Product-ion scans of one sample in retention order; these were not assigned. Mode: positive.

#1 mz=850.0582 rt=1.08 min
809.843   13%
808.999   40%
808.479   13%
807.991   100%
807.443   32%
777.026   18%
751.671   11%
748.514   21%
712.757   17%
709.604   18%
704.867   21%
691.844   24%
687.929   17%
670.866   23%
538.764   27%
486.147   4%
302.949   20%
92.048   4%

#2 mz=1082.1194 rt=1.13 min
972.856   45%
970.747   29%
942.736   20%
924.523   18%
918.595   36%
162.111   69%
161.109   100%
158.087   16%
158.055   39%
157.088   17%
145.093   28%
144.081   74%
134.983   29%
80.883   5%

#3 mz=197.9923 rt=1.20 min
192.948   40%
174.972   100%
170.967   44%
158.954   33%
157.962   35%
156.963   85%
152.951   33%
148.947   31%
140.959   31%
139.970   30%
138.963   29%
135.944   21%
120.950   46%
116.928   31%
114.944   35%
110.005   33%
106.995   36%
55.048   42%

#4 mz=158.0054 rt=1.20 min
156.104   41%
144.083   21%
143.076   35%
142.991   54%
134.976   100%
125.005   55%
124.975   79%
123.039   43%
118.919   31%
117.974   41%
117.070   31%
116.977   71%
116.937   50%
115.967   82%
112.109   54%
106.989   31%
106.970   37%
97.956   43%

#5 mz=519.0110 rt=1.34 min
509.998   36%
507.505   49%
498.491   66%
474.791   30%
460.194   31%
451.489   94%
443.002   51%
442.485   100%
433.506   44%
396.105   35%
395.479   49%
387.963   38%
375.998   38%
366.393   31%
342.129   32%
272.922   35%
240.970   30%
220.061   31%

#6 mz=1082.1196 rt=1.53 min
991.005   11%
960.992   13%
945.978   13%
944.130   14%
943.962   13%
923.029   19%
888.866   10%
729.234   9%
162.106   23%
161.108   90%
161.044   10%
160.034   23%
158.964   11%
157.083   10%
145.080   19%
144.081   100%
115.055   13%
86.948   16%

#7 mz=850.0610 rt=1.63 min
845.955   6%
836.603   12%
816.780   8%
810.000   21%
809.023   22%
807.992   100%
806.059   7%
696.659   21%
682.719   16%
665.788   19%
655.710   18%
652.935   16%
628.851   11%
486.358   17%
149.024   25%
59.076   13%

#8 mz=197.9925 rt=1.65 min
176.977   34%
174.974   80%
163.959   28%
161.982   29%
157.962   36%
156.960   78%
150.957   27%
141.036   25%
139.883   34%
138.952   100%
136.970   49%
135.942   39%
134.946   28%
121.950   29%
120.956   73%
106.997   36%
87.953   47%
46.945   40%

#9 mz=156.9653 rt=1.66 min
152.959   34%
145.081   15%
142.985   29%
139.006   23%
134.944   26%
133.976   38%
124.976   31%
116.980   40%
116.930   29%
116.879   28%
115.967   100%
108.999   33%
108.957   32%
106.993   29%
106.962   36%
102.051   28%
97.958   31%
88.951   22%

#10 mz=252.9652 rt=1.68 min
236.944   29%
235.942   29%
234.954   81%
217.939   24%
216.937   100%
205.093   24%
203.937   20%
200.947   15%
199.930   24%
198.930   54%
175.984   31%
170.962   37%
168.971   36%
154.984   24%
139.109   34%
134.946   23%
131.085   26%
129.067   29%

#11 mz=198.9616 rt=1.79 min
178.980   30%
177.898   30%
175.973   30%
174.972   100%
170.964   34%
160.965   43%
159.970   32%
156.964   86%
150.952   30%
140.956   56%
138.952   56%
134.941   32%
120.951   39%
116.973   27%
116.931   31%
115.055   27%
97.962   35%
96.943   46%

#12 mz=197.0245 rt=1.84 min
194.904   26%
174.970   54%
172.992   28%
163.921   28%
156.960   47%
146.971   35%
141.169   33%
140.963   21%
139.946   33%
138.952   100%
122.966   37%
116.971   32%
111.104   32%
103.032   17%
99.920   32%

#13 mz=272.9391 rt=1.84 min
261.938   47%
252.920   39%
251.930   41%
243.923   62%
222.935   40%
217.075   44%
216.943   48%
213.972   42%
206.132   37%
200.947   36%
182.066   37%
181.913   46%
176.917   41%
171.973   53%
144.080   100%
144.061   39%
136.916   42%
116.045   44%

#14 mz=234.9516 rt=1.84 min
232.886   59%
219.943   62%
216.934   62%
212.916   72%
198.933   100%
195.945   69%
191.171   52%
185.935   58%
181.079   89%
174.972   81%
173.094   73%
166.957   78%
154.952   66%
149.912   70%
149.068   55%
145.011   58%
143.038   58%
93.071   61%

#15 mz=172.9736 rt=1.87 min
170.969   41%
156.963   100%
148.956   28%
139.963   43%
138.970   73%
138.949   67%
131.932   27%
116.931   34%
94.999   34%

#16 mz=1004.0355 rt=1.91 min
946.027   26%
944.994   25%
944.369   20%
943.998   100%
844.641   23%
833.640   20%
813.694   18%
763.311   31%
681.674   18%
156.034   21%
145.085   28%

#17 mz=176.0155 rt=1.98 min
158.971   33%
157.964   54%
156.960   100%
154.987   22%
140.959   65%
138.968   58%
136.977   33%
134.941   54%
122.946   62%
120.948   8%
116.902   11%
114.026   38%
105.958   28%
87.111   5%

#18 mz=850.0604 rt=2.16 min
810.008   23%
809.020   14%
808.077   20%
807.997   100%
795.745   14%
788.888   17%
770.681   33%
753.107   24%
722.290   58%
717.132   22%
700.056   37%
628.826   25%
590.775   36%
589.450   20%
588.291   42%
578.723   22%
477.314   19%
369.118   32%

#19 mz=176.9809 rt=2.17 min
176.978   23%
174.974   81%
158.999   37%
158.968   46%
157.965   26%
156.964   100%
150.916   28%
141.043   5%
140.953   29%
139.951   27%
138.956   43%
124.978   17%
122.950   29%
117.946   27%
116.931   68%
115.053   22%
106.997   26%
97.968   38%

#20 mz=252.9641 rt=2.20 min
236.950   62%
234.953   76%
231.939   44%
218.941   37%
217.940   42%
216.940   100%
208.930   46%
200.916   63%
199.915   33%
198.951   39%
198.927   79%
191.078   38%
186.111   40%
185.935   38%
182.978   37%
181.918   33%
169.909   35%
90.118   36%

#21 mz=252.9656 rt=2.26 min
240.930   41%
236.943   31%
235.948   30%
234.949   74%
216.940   59%
200.924   32%
198.932   100%
191.907   30%
173.936   34%
163.106   39%
146.948   45%
138.964   34%
137.077   32%
133.924   55%
120.959   31%
115.964   37%
105.072   36%
104.976   39%

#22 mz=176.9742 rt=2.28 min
175.106   10%
174.974   100%
158.972   20%
156.970   43%
156.948   14%
151.937   27%
140.964   38%
139.948   31%
138.961   52%
131.060   29%
122.953   9%
120.961   24%
120.939   30%
118.967   22%
116.980   21%
106.995   28%

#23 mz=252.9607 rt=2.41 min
235.941   32%
230.937   40%
217.935   31%
216.940   100%
200.930   35%
199.927   33%
198.932   63%
196.935   33%
191.940   30%
183.916   31%
180.929   33%
168.974   29%
153.063   30%
151.082   36%
138.959   29%
117.073   35%
106.976   29%
96.927   29%

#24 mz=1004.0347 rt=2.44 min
946.628   12%
945.061   20%
945.002   54%
944.094   20%
943.995   100%
911.846   19%
877.026   22%
792.695   12%
773.596   20%
768.727   30%
732.683   14%
657.128   28%
599.973   4%
413.261   24%
309.263   10%
235.120   11%

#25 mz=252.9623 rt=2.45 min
236.964   34%
234.947   78%
220.954   37%
218.891   33%
216.942   100%
199.934   33%
198.931   95%
180.900   31%
174.959   32%
165.907   49%
164.916   39%
161.069   40%
156.094   43%
135.029   36%
134.944   47%
123.078   32%
117.070   30%
95.082   34%

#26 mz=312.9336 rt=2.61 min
297.906   40%
295.219   39%
294.915   100%
289.204   33%
285.082   46%
278.889   45%
276.902   58%
273.886   42%
253.145   31%
252.914   35%
246.917   47%
234.949   37%
220.874   35%
218.932   42%
195.928   35%
181.935   31%
169.077   37%
123.120   35%

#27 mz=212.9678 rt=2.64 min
209.820   15%
172.969   45%
170.928   41%
168.979   44%
152.952   17%
148.949   32%
143.997   35%
140.961   41%
138.967   100%
137.065   51%
132.963   44%
124.998   56%
124.974   38%
122.968   32%
121.948   13%
104.955   39%
91.054   37%
90.906   35%

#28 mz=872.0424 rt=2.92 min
839.085   18%
830.959   24%
829.980   48%
747.616   30%
741.902   31%
662.874   32%
654.192   13%
646.957   100%
610.229   9%
553.826   29%
523.991   6%
439.695   21%

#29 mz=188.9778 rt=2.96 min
160.950   50%
157.977   59%
140.946   64%
138.964   84%
130.953   25%
128.963   32%
118.967   71%
116.952   52%
116.937   100%
106.960   79%
104.932   84%

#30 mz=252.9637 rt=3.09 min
234.950   41%
234.901   18%
218.932   23%
216.940   83%
212.928   20%
203.914   19%
199.935   23%
198.928   100%
198.769   24%
195.875   22%
180.919   23%
179.801   26%
164.934   20%
160.996   19%
138.966   18%
130.992   19%
120.048   25%
68.068   19%

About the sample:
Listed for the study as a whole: Acropora, Porites
Acquired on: maXis
Preparation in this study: Tissue discs extracted in 70% methanol/30% water; Bruker maXis qTOF, water-acetonitrile gradient with 0.1% formic acid, 0.5 ml/min, positive mode data-dependent MS/MS.
Extract: 70% methanol
Material: coral or algae tissue disc
Method: maXis qTOF positive mode
Setting: Starbuck island
Transect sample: A
Project: Southern Line Islands Coral Interactions metabolome
Repository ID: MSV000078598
